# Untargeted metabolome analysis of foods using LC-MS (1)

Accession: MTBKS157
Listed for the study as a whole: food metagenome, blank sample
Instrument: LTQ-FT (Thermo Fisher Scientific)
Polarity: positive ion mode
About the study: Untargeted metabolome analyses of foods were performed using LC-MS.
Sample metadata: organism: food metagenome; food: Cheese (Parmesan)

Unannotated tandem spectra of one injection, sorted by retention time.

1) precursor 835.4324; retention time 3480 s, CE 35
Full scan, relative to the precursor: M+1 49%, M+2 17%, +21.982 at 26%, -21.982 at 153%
245.2467 13
360.2429 54
476.0492 14
506.5225 18
523.3746 44
534.5546 10
622.1879 11
649.4645 100
720.3445 31
814.9282 13

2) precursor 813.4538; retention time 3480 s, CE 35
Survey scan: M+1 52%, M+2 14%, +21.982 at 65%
302.3215 40
398.2487 60
399.2275 21
511.8376 35
512.4517 100
513.3894 20
610.2635 11
740.2441 11
796.4693 65
797.4410 71

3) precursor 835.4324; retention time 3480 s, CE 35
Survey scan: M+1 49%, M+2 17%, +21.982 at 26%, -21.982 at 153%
360.2955 44
361.1518 19
476.1512 11
506.5216 14
523.2816 17
552.3857 12
649.6037 100
650.5361 35
720.2255 21
721.1309 10

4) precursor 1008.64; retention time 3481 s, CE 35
687.2523 35
777.9490 14
790.6991 41
851.0414 36
923.3755 100
942.7100 26
958.7925 42
963.5183 78
985.4646 59
988.0996 31

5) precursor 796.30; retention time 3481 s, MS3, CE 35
256.1743 22
302.2029 98
382.4377 54
495.3576 18
554.6348 24
564.2885 100
583.7872 18
609.6876 27
639.2263 20
752.6627 26

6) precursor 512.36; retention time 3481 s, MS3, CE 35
398.4682 100
424.2364 60
494.2465 26

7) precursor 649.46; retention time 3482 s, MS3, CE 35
506.6030 4
534.4468 18
535.4714 13
552.4135 100

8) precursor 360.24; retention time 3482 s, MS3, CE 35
245.0172 100
245.6581 6

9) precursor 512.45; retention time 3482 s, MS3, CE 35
165.1194 18
186.2984 33
397.9703 100
467.1516 38

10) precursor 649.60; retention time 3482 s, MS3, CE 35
420.5757 4
437.3415 5
463.7214 6
506.3427 11
534.3695 21
535.4744 45
536.5157 12
552.4128 100
553.3333 14
632.4479 8

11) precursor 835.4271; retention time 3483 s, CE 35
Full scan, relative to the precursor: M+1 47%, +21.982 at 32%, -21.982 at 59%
360.2043 74
476.1818 25
506.4163 14
523.3206 52
534.6456 12
552.4510 11
573.3215 11
622.2447 23
649.5082 100
720.2258 48

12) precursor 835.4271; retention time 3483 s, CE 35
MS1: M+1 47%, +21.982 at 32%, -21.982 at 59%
360.1983 84
361.2921 16
476.1117 28
523.3154 51
552.5186 15
622.3314 20
649.5223 100
650.5080 29
720.2213 48
810.3434 16

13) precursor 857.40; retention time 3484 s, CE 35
660.4931 10
714.4661 8
742.5234 4
757.5074 100
758.5207 7
760.4488 48
839.5107 4

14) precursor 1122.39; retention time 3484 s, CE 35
462.2178 33
990.1711 45
1008.6963 100
1011.8752 34
1057.2517 57
1064.4766 87
1080.0706 35
1094.9434 78
1103.3450 46
1110.6267 42

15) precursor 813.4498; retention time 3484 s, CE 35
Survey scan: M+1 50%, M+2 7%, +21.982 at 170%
285.1386 45
303.3521 30
398.1284 37
399.1644 33
416.1854 42
453.0958 36
512.0554 100
513.2244 55
796.3428 52
797.3693 79

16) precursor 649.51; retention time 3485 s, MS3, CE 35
437.4453 21
490.6934 6
534.5237 13
535.3682 37
552.3425 100
577.2608 7
588.4956 7
632.3806 4

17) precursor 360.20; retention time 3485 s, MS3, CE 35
216.6026 5
217.2654 3
245.1069 100

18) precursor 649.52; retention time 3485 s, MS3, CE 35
438.2247 8
463.6116 3
464.3153 4
506.3737 14
534.4480 24
535.4810 26
552.4556 100
553.4227 7
605.6273 4

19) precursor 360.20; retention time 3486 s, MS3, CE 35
245.0482 100

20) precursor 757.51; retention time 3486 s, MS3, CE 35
513.4313 7
614.5142 16
642.5375 5
660.4295 100
661.6832 5

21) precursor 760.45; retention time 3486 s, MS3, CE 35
470.3074 3
513.4708 4
547.2993 4
612.9385 3
613.5500 37
660.4866 100

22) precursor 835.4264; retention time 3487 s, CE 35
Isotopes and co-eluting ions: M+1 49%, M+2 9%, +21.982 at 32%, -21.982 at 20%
360.2075 100
361.1498 22
476.1841 15
523.2879 93
524.2878 26
622.3486 25
649.4726 36
720.1161 73
721.3231 40
770.0557 14

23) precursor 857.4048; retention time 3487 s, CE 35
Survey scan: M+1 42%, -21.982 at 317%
644.4612 3
660.5192 10
714.5171 9
742.4299 6
757.5355 100
758.5909 6
760.4470 46

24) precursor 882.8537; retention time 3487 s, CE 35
753.9587 27
760.3046 36
767.9252 37
768.8315 30
802.9539 24
810.6773 100
811.6085 32
855.7796 65
856.7639 34
869.0026 22

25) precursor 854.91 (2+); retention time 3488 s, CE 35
810.4699 66
811.4658 38
837.3087 34
871.4731 29
922.0211 29
984.8860 48
994.0029 31
1000.8484 51
1003.7048 100
1479.5601 82

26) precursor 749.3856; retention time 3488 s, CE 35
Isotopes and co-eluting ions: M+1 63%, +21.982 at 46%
344.3412 13
360.2529 92
390.2384 46
431.4794 25
487.3150 15
634.3665 100
697.0786 18
706.8978 19
731.1762 30
737.2834 22

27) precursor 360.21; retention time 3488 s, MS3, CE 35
217.2807 3
245.0237 100

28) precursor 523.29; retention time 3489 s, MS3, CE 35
261.1183 14
263.3317 56
326.0174 16
339.2883 15
360.3043 58
408.2084 100

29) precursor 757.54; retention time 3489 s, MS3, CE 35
513.4106 5
614.5407 14
642.3423 5
660.4531 100
713.5627 4

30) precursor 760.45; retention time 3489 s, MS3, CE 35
513.3240 10
516.3105 4
613.4439 45
660.4471 100
